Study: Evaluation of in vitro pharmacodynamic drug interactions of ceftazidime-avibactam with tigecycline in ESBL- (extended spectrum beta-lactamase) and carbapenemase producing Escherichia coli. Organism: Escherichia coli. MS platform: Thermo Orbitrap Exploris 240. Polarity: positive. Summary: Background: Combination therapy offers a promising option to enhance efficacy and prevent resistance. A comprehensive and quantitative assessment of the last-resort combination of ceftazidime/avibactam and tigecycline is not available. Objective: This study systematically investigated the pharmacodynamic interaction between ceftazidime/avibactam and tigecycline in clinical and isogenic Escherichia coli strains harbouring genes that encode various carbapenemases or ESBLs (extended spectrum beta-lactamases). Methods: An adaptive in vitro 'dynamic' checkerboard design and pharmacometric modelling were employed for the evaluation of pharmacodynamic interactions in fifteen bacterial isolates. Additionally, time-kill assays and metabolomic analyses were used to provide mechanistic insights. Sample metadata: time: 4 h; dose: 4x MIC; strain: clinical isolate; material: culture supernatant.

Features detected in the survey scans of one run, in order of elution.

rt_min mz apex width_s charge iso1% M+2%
4.99 492.2124 1.9e6 9 1 41 -
4.99 626.3975 1.4e6 8 - - -
4.99 374.1473 1.1e6 10 - - -
4.99 367.1051 9.0e5 6 - - -
4.99 357.1222 6.2e5 6 - - -
4.99 358.1734 5.6e5 8 - - -
5.00 234.1487 6.3e6 23 1 15 -
5.00 447.2024 8.8e5 8 - - -
5.00 642.3481 8.2e5 10 - - -
5.00 727.3536 5.3e5 6 - - -
5.02 380.2177 3.3e6 10 1 25 -
5.02 132.0803 2.3e6 8 - - -
5.02 580.3333 1.9e6 35 - - -
5.02 330.2020 1.2e6 16 - - -
5.02 132.1087 7.6e5 14 - - -
5.02 293.1606 7.4e5 14 - - -
5.02 418.1735 6.1e5 9 - - -
5.03 158.1174 3.9e6 24 - - -
5.03 195.1126 3.0e6 12 - - -
5.03 133.0988 2.7e6 16 - - -
5.03 409.1843 2.5e6 13 1 26 -
5.03 132.1226 1.8e6 13 - - -
5.03 591.2805 1.6e6 7 1 35 -
5.03 133.1078 1.6e6 6 - - -
5.03 598.3226 1.5e6 13 - - -
5.03 393.2105 1.1e6 12 - - -
5.03 557.2962 1.1e6 8 - - -
5.03 440.2136 1.0e6 19 - - -
5.03 63.5407 8.3e5 10 - - -
5.03 414.2344 7.1e5 19 - - -
5.03 427.2548 6.3e5 11 - - -
5.03 337.1946 5.6e5 11 - - -
5.05 132.0984 5.1e6 9 - - -
5.05 200.1644 4.7e6 19 1 13 -
5.05 86.0945 2.4e6 5 - - -
5.05 265.1458 1.5e6 7 - - -
5.05 599.3756 1.1e6 15 - - -
5.05 582.2954 8.9e5 14 - - -
5.05 504.2739 8.6e5 16 - - -
5.05 734.3171 6.4e5 6 - - -
5.05 286.2121 6.3e5 18 - - -
5.06 255.1583 5.8e6 12 1 8 -
5.06 633.3596 2.8e6 12 1 34 -
5.06 624.3820 2.4e6 10 - - -
5.06 160.1079 1.4e6 9 - - -
5.08 230.1861 4.2e6 10 1 10 -
5.08 281.0985 1.3e6 12 - - -
5.08 725.3391 1.3e6 7 1 38 -
5.08 254.1723 1.2e6 8 - - -
5.08 299.2326 1.1e6 42 - - -
5.08 254.2174 8.5e5 8 - - -
5.08 254.1070 7.1e5 8 - - -
5.11 371.2398 3.0e6 10 - - -
5.11 372.2319 2.3e6 19 - - -
5.11 302.2071 1.8e6 14 - - -
5.11 84.0806 7.9e5 5 - - -
5.13 428.2500 1.6e6 14 - - -
5.13 321.1556 7.5e5 27 - - -
5.13 225.1232 6.5e5 21 - - -
5.14 74.0599 5.3e6 7 - - -
5.14 397.2555 1.3e6 9 1 17 -
5.14 86.0988 1.1e6 8 - - -
5.16 390.1691 2.0e6 11 1 22 -
5.16 69.0697 1.7e6 6 - - -
5.17 440.2501 1.3e6 13 1 22 -
5.17 458.2282 1.1e6 7 1 27 -
5.17 372.2432 6.7e5 9 - - -
5.17 277.0850 6.7e5 21 - - -
5.17 322.1758 6.2e5 12 1 28 -
5.17 311.1711 5.3e5 19 - - -
5.19 90.0548 3.4e6 81 - - -
5.19 276.1590 7.8e5 7 - - -
5.19 117.1021 5.9e5 10 - - -
5.20 646.3915 1.4e6 7 1 38 -
5.20 276.1626 1.0e6 8 - - -
5.20 579.2987 6.4e5 8 1 37 -
5.22 129.1021 5.7e6 6 - - -
5.22 240.1454 2.5e6 8 1 13 -
5.22 625.3369 1.1e6 8 1 29 -
5.23 595.3266 6.5e6 8 1 31 4
5.23 686.4226 2.8e6 8 1 35 10
5.23 265.1116 1.6e6 13 1 15 -
5.23 649.3913 1.2e6 8 1 33 -
5.23 277.1677 1.1e6 8 1 16 -
5.23 708.4281 9.7e5 20 - - -
5.25 593.3650 3.6e6 9 1 39 9
5.25 69.0697 3.0e6 6 - - -
5.25 259.1439 1.9e6 9 - - -
5.25 342.1456 1.8e6 8 - - -
5.25 635.3756 1.6e6 8 1 38 -
5.25 548.3108 1.5e6 11 1 23 -
5.25 181.0970 9.7e5 15 - - -
5.25 398.1684 7.9e5 11 - - -
5.26 358.1195 3.8e6 7 1 12 10
5.26 217.1369 2.5e6 9 1 11 -
5.26 449.2157 2.3e6 13 1 28 -
5.26 245.1317 2.3e6 9 1 18 -
5.26 525.3026 2.1e6 20 1 27 -
5.26 433.2419 9.4e5 19 - - -
5.26 497.2713 7.0e5 17 - - -
5.26 679.3681 6.0e5 7 1 40 -
5.26 382.1948 5.6e5 11 - - -
5.28 481.2654 4.4e6 8 1 27 -
5.28 534.2951 1.7e6 7 1 27 -
5.28 84.0807 1.2e6 13 - - -
5.28 366.2020 1.2e6 13 1 23 -
5.28 256.0967 9.1e5 10 1 23 -
5.28 639.3194 7.4e5 8 - - -
5.28 588.3594 7.0e5 22 - - -
5.28 545.3112 6.1e5 7 - - -
5.28 639.4069 5.7e5 13 - - -
5.30 69.0698 3.7e6 3 - - -
5.30 547.3268 1.5e6 10 1 34 -
5.30 637.3581 1.2e6 9 1 37 -
5.30 562.2897 7.9e5 9 - - -
5.30 664.4019 7.6e5 16 1 36 -
5.31 257.1858 6.6e5 58 - - -
5.31 105.0697 6.0e5 15 - - -
5.33 139.1189 5.1e6 7 - - -
5.33 144.1018 2.2e6 14 - - -
5.33 199.1440 5.5e5 12 - - -
5.34 69.0698 4.5e6 5 - - -
5.34 213.1233 4.0e6 14 1 11 -
5.34 227.1389 1.6e6 27 - - -
5.34 171.1491 1.5e6 8 - - -
5.34 412.1841 9.2e5 17 - - -
5.34 625.3912 8.5e5 13 1 46 -
5.36 382.2447 4.2e6 16 1 21 -
5.36 429.2705 2.4e6 25 - - -
5.36 215.1432 1.1e6 6 - - -
5.36 293.1130 1.0e6 7 - - -
5.36 356.2178 1.0e6 12 1 14 -
5.36 218.1515 8.7e5 9 - - -
5.36 458.2064 5.8e5 11 - - -
5.37 534.3494 5.8e6 8 1 28 -
5.37 115.0865 2.1e6 13 - - -
5.37 424.2076 1.5e6 7 - - -
5.37 601.3915 1.2e6 8 1 39 -
5.37 132.0805 1.1e6 13 - - -
5.37 610.3075 6.7e5 7 - - -
5.37 169.1334 5.4e5 21 - - -
5.39 691.4225 1.5e6 11 1 37 -
5.39 72.0794 8.3e5 18 - - -
5.39 587.3754 5.7e5 17 - - -
5.40 132.1060 1.5e6 14 - - -
5.40 229.1675 1.2e6 12 - - -
5.40 257.1607 9.9e5 9 - - -
5.40 132.1078 6.4e5 13 - - -
5.40 728.4539 5.3e5 7 - - -
5.42 638.4228 2.2e6 11 1 43 10
5.42 577.3371 1.2e6 8 1 30 -
5.42 618.3238 7.0e5 10 1 41 -
5.42 417.2611 6.3e5 20 - - -
5.42 333.2165 5.6e5 19 - - -
5.43 479.2972 6.2e6 18 1 29 6
5.43 657.3786 5.5e6 7 1 37 6
5.43 211.1440 5.2e6 10 1 14 -
5.43 546.3491 3.3e6 13 1 30 -
5.43 209.1032 2.8e6 26 - - -
5.43 178.0861 2.6e6 16 1 13 -
5.43 629.3860 1.9e6 7 1 41 -
5.43 182.0922 1.6e6 9 - - -
5.43 318.1897 8.2e5 9 - - -
5.43 603.3703 7.4e5 7 - - -
5.43 279.1701 6.5e5 36 - - -
5.43 350.1474 6.5e5 9 - - -
5.43 570.3242 5.4e5 26 - - -
5.45 173.1283 3.3e6 14 1 6 -
5.45 300.1915 1.3e6 17 1 20 -
5.45 228.1643 9.3e5 7 - - -
5.45 228.1780 8.8e5 6 - - -
5.45 288.1915 7.4e5 11 - - -
5.45 379.2054 7.2e5 30 - - -
5.47 340.1839 6.9e6 9 1 17 -
5.47 92.1101 4.4e6 8 - - -
5.47 673.3523 2.7e6 6 1 27 -
5.47 421.1603 1.7e6 8 1 22 -
5.47 197.1283 1.2e6 23 1 17 -
5.47 319.1991 9.1e5 12 - - -
5.47 114.0912 5.9e5 9 - - -
5.48 453.2106 2.3e6 11 1 22 -
5.48 437.2368 1.2e6 12 - - -
5.48 612.3590 1.1e6 14 1 43 -
5.48 667.3685 9.5e5 10 - - -
5.48 297.1554 7.9e5 8 - - -
5.48 86.0985 6.6e5 28 - - -
5.48 649.4119 5.7e5 8 - - -
5.48 457.2640 5.7e5 7 - - -
5.50 164.0705 4.2e6 12 - - -
5.50 116.0817 2.9e6 7 - - -
5.50 566.3212 1.9e6 9 1 28 -
5.50 384.1586 1.5e6 10 1 20 -
5.50 677.4066 1.5e6 8 1 42 -
5.50 156.0421 1.2e6 27 - - -
5.50 132.1228 1.2e6 11 - - -
5.50 529.3338 5.4e5 8 - - -
5.50 596.3759 5.3e5 12 - - -
5.51 634.3437 1.3e6 11 1 45 -
5.51 226.1489 1.0e6 6 - - -
5.51 221.0919 8.4e5 11 - - -
